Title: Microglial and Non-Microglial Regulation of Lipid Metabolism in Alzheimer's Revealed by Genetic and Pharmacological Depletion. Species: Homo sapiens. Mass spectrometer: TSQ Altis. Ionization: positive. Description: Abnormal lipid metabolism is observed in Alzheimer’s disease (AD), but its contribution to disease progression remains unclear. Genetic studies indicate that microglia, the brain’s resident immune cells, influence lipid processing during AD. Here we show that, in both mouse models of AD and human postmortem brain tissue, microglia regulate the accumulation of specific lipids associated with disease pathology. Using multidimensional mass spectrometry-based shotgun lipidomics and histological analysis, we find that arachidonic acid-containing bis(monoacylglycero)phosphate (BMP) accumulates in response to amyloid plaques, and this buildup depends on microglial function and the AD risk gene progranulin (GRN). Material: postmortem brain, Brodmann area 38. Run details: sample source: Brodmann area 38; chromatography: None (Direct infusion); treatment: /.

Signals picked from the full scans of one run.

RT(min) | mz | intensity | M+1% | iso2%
0.65 | 589.1 | 2.4e5 | - | -
0.65 | 864.4 | 2.3e5 | - | -
0.65 | 677.6 | 2.1e5 | - | -
0.65 | 658.4 | 2.0e5 | - | -
0.65 | 518.9 | 1.7e5 | - | -
0.67 | 532.2 | 2.4e5 | - | -
0.67 | 978.0 | 2.2e5 | - | -
0.67 | 908.2 | 2.1e5 | - | -
0.67 | 509.0 | 1.9e5 | - | -
0.67 | 546.5 | 1.9e5 | - | -
0.68 | 982.0 | 2.3e5 | - | -
0.68 | 642.8 | 2.3e5 | - | -
0.68 | 728.0 | 2.2e5 | - | -
0.68 | 672.4 | 2.2e5 | - | -
0.68 | 669.0 | 2.1e5 | - | -
0.68 | 584.0 | 1.9e5 | - | -
0.68 | 531.8 | 1.5e5 | - | -
0.70 | 955.5 | 2.3e5 | 90 | -
0.70 | 985.1 | 2.3e5 | - | -
0.70 | 993.2 | 2.3e5 | - | -
0.70 | 648.5 | 2.1e5 | - | -
0.70 | 518.1 | 1.9e5 | - | -
0.70 | 992.1 | 1.9e5 | - | -
0.70 | 582.2 | 1.8e5 | - | -
0.70 | 506.1 | 1.3e5 | - | -
0.72 | 598.5 | 2.4e5 | - | -
0.72 | 609.2 | 2.3e5 | - | -
0.72 | 559.2 | 2.3e5 | - | -
0.72 | 567.3 | 2.2e5 | - | -
0.72 | 573.8 | 2.2e5 | - | -
0.72 | 966.0 | 2.2e5 | - | -
0.72 | 882.0 | 2.1e5 | - | -
0.72 | 634.0 | 2.0e5 | - | -
0.72 | 615.8 | 2.0e5 | - | -
0.72 | 643.6 | 1.8e5 | - | -
0.73 | 611.2 | 2.3e5 | - | -
0.73 | 656.2 | 2.3e5 | - | -
0.73 | 618.5 | 2.2e5 | - | -
0.73 | 548.4 | 2.1e5 | - | -
0.73 | 970.8 | 2.0e5 | - | -
